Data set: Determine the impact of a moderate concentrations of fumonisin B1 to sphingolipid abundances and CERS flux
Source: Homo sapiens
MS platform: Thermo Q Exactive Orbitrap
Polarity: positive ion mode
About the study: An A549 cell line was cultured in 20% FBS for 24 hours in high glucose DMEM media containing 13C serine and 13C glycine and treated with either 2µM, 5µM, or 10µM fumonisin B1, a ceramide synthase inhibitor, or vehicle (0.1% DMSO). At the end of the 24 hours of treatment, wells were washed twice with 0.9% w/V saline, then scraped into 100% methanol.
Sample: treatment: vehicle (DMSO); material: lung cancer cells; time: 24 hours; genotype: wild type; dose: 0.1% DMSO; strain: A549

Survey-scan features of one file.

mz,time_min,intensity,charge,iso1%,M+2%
391.284,12.59,1.7e5,-,-,-
982.272,12.60,1.5e6,1,38,-
886.631,12.60,9.1e5,-,-,-
1295.366,12.60,6.9e5,1,88,69
1569.201,12.60,6.3e5,-,-,-
807.677,12.60,4.7e5,-,-,-
1020.348,12.60,4.3e5,1,54,-
840.709,12.60,4.0e5,-,-,-
818.645,12.60,4.0e5,-,-,-
806.569,12.60,3.5e5,-,-,-
766.538,12.60,3.2e5,-,-,-
972.736,12.60,2.1e5,-,-,-
847.642,12.60,1.9e5,-,-,-
834.792,12.60,1.6e5,-,-,-
613.556,12.61,8.8e5,-,-,-
873.774,12.61,6.3e5,-,-,-
790.678,12.61,4.7e5,-,-,-
782.285,12.61,3.4e5,-,-,-
694.708,12.61,2.7e5,-,-,-
623.504,12.61,2.6e5,-,-,-
1508.143,12.61,2.5e5,1,107,-
799.544,12.61,2.4e5,-,-,-
927.742,12.62,1.3e6,1,64,24
1294.366,12.62,5.2e5,-,-,-
795.635,12.62,4.0e5,-,-,-
503.431,12.62,3.9e5,-,-,-
915.668,12.62,3.7e5,-,-,-
601.487,12.62,2.9e5,-,-,-
793.593,12.62,2.7e5,-,-,-
1593.204,12.62,2.2e5,-,-,-
695.711,12.62,2.1e5,-,-,-
1962.535,12.62,2.0e5,-,-,-
677.681,12.62,1.6e5,-,-,-
850.777,12.63,1.4e6,1,25,-
925.797,12.63,6.9e5,-,-,-
973.806,12.63,6.2e5,-,-,-
793.571,12.63,5.0e5,-,-,-
887.634,12.63,4.1e5,-,-,-
934.881,12.63,3.0e5,-,-,-
869.700,12.63,2.8e5,-,-,-
820.574,12.63,2.6e5,-,-,-
699.663,12.63,2.5e5,-,-,-
902.667,12.63,1.9e5,-,-,-
780.583,12.64,8.5e5,-,-,-
825.648,12.64,6.4e5,1,41,47
798.541,12.64,3.7e5,-,-,-
944.719,12.64,3.6e5,-,-,-
990.285,12.64,3.2e5,-,-,-
656.570,12.64,2.8e5,-,-,-
800.599,12.64,2.4e5,-,-,-
1552.163,12.64,2.2e5,-,-,-
661.616,12.64,2.1e5,-,-,-
1550.150,12.64,1.9e5,-,-,-
963.916,12.64,1.8e5,-,-,-
852.649,12.65,1.2e6,1,46,18
854.730,12.65,4.8e5,-,-,-
559.494,12.65,2.2e5,-,-,-
841.712,12.65,2.1e5,-,-,-
637.557,12.65,1.9e5,-,-,-
576.508,12.66,6.8e5,-,-,-
914.665,12.66,6.3e5,-,-,-
743.579,12.66,3.5e5,-,-,-
517.447,12.66,2.9e5,-,-,-
778.656,12.66,2.8e5,-,-,-
981.868,12.66,2.5e5,-,-,-
996.803,12.66,1.9e5,-,-,-
1963.537,12.66,1.9e5,-,-,-
638.609,12.66,1.5e5,-,-,-
802.668,12.66,1.5e6,-,-,-
620.598,12.66,8.0e5,1,44,-
622.605,12.66,5.9e5,1,39,-
943.716,12.66,5.4e5,-,-,-
339.289,12.66,4.5e5,-,-,-
990.784,12.66,3.2e5,2,66,-
834.637,12.66,2.1e5,-,-,-
492.427,12.66,2.0e5,-,-,-
740.641,12.66,2.0e5,-,-,-
1056.278,12.66,1.6e5,-,-,-
853.726,12.67,8.2e5,-,-,-
634.541,12.67,6.3e5,1,44,-
786.638,12.67,5.6e5,-,-,-
563.541,12.67,3.9e5,1,44,-
617.515,12.67,2.6e5,-,-,-
1058.275,12.67,1.6e5,-,-,-
610.541,12.68,1.8e6,-,-,-
821.652,12.68,1.4e6,-,-,-
824.648,12.68,1.1e6,-,-,-
726.543,12.68,7.1e5,1,46,-
823.659,12.68,3.7e5,-,-,-
639.497,12.68,2.9e5,-,-,-
1152.800,12.69,5.1e5,1,86,62
757.595,12.69,3.4e5,-,-,-
815.554,12.69,1.7e5,-,-,-
837.686,12.70,7.7e5,1,62,-
537.488,12.70,5.6e5,1,38,-
572.526,12.70,3.9e5,-,-,-
787.642,12.70,3.7e5,-,-,-
692.692,12.70,2.7e5,-,-,-
1057.278,12.70,1.8e5,-,-,-
1174.781,12.70,1.8e5,-,-,-
824.612,12.71,1.7e6,1,45,-
575.504,12.71,1.5e6,-,-,-
615.497,12.71,8.7e5,1,40,-
853.671,12.71,3.6e5,1,50,-
675.666,12.71,3.5e5,1,48,-
667.531,12.71,2.4e5,-,-,-
846.590,12.71,2.2e5,-,-,-
962.912,12.71,2.0e5,-,-,-
577.481,12.71,1.7e5,-,-,-
822.602,12.72,1.9e6,1,53,-
684.557,12.72,9.3e5,1,48,-
844.584,12.72,3.1e5,-,-,-
827.680,12.73,1.2e6,-,-,-
810.673,12.73,9.6e5,-,-,-
839.692,12.73,7.1e5,-,-,-
912.647,12.73,5.5e5,1,51,-
689.512,12.73,3.4e5,1,65,-
648.620,12.73,3.2e5,1,47,-
828.684,12.73,1.6e6,-,-,-
706.576,12.73,1.6e6,1,54,25
850.666,12.73,7.8e5,-,-,-
775.605,12.73,3.0e5,-,-,-
681.583,12.73,2.8e5,-,-,-
673.650,12.73,1.6e5,-,-,-
689.645,12.74,5.2e5,-,-,-
896.636,12.75,1.7e5,-,-,-
899.647,12.76,4.4e5,-,-,-
774.601,12.76,4.3e5,-,-,-
619.567,12.76,4.0e5,-,-,-
603.608,12.76,2.8e5,-,-,-
893.674,12.76,1.8e5,-,-,-
605.624,12.77,9.7e5,1,44,-
874.654,12.77,6.6e5,1,72,38
622.650,12.77,6.4e5,1,45,-
310.311,12.77,2.7e5,-,-,-
1228.014,12.77,1.9e5,-,-,-
503.108,12.77,1.8e5,-,-,-
603.523,12.77,1.7e5,-,-,-
587.549,12.78,1.9e6,1,38,-
902.818,12.78,7.5e5,-,-,-
851.663,12.78,7.4e5,1,61,-
807.664,12.78,4.4e5,-,-,-
690.648,12.78,2.9e5,-,-,-
762.601,12.79,1.4e6,-,-,-
1460.145,12.79,6.9e5,1,86,60
665.512,12.79,4.4e5,1,56,-
843.658,12.79,3.8e5,-,-,-
800.645,12.79,3.0e5,-,-,-
910.310,12.79,1.9e5,-,-,-
997.312,12.79,1.6e5,-,-,-
1087.158,12.79,1.6e5,-,-,-
903.742,12.79,1.5e5,-,-,-
660.557,12.80,1.1e6,1,48,17
888.327,12.80,1.1e6,1,35,-
905.354,12.80,7.0e5,1,39,-
643.530,12.80,4.8e5,1,58,-
1482.127,12.80,3.0e5,1,110,-
903.681,12.80,2.9e5,-,-,-
1002.850,12.80,2.5e5,-,-,-
625.520,12.80,2.4e5,-,-,-
802.573,12.80,1.2e6,1,56,-
863.634,12.80,7.6e5,-,-,-
392.293,12.80,3.3e5,-,-,-
940.680,12.80,3.2e5,1,58,-
900.649,12.80,2.2e5,-,-,-
1052.866,12.80,1.7e5,1,79,-
639.572,12.81,4.6e5,1,45,-
926.820,12.81,3.2e5,1,81,-
1185.046,12.81,1.9e5,1,97,-
591.562,12.81,1.8e5,-,-,-
857.680,12.81,1.7e5,-,-,-
808.668,12.82,1.8e6,1,56,-
848.659,12.82,1.4e6,1,59,-
825.685,12.82,1.2e6,-,-,-
567.529,12.82,6.2e5,-,-,-
664.624,12.82,3.4e5,1,39,-
1510.160,12.82,3.2e5,1,94,75
768.531,12.82,2.4e5,-,-,-
824.556,12.82,2.1e5,-,-,-
1007.884,12.82,1.8e5,-,-,-
624.502,12.83,1.2e6,1,33,-
1194.067,12.83,1.2e6,1,75,35
480.514,12.83,9.9e5,1,34,-
586.546,12.83,5.8e5,-,-,-
848.618,12.83,4.0e5,1,49,-
607.522,12.83,3.8e5,-,-,-
1189.112,12.83,2.7e5,-,-,-
988.928,12.83,1.8e5,1,96,-
699.651,12.83,1.8e5,-,-,-
904.683,12.83,1.7e5,-,-,-
836.653,12.83,1.6e5,-,-,-
563.504,12.84,6.9e5,1,30,-
602.567,12.84,6.3e5,-,-,-
598.542,12.84,6.2e5,1,34,-
646.614,12.84,4.8e5,1,52,-
637.560,12.84,2.3e5,-,-,-
855.696,12.84,2.2e5,-,-,-
750.734,12.84,2.1e5,-,-,-
331.315,12.84,1.9e5,-,-,-
847.667,12.84,1.8e5,-,-,-
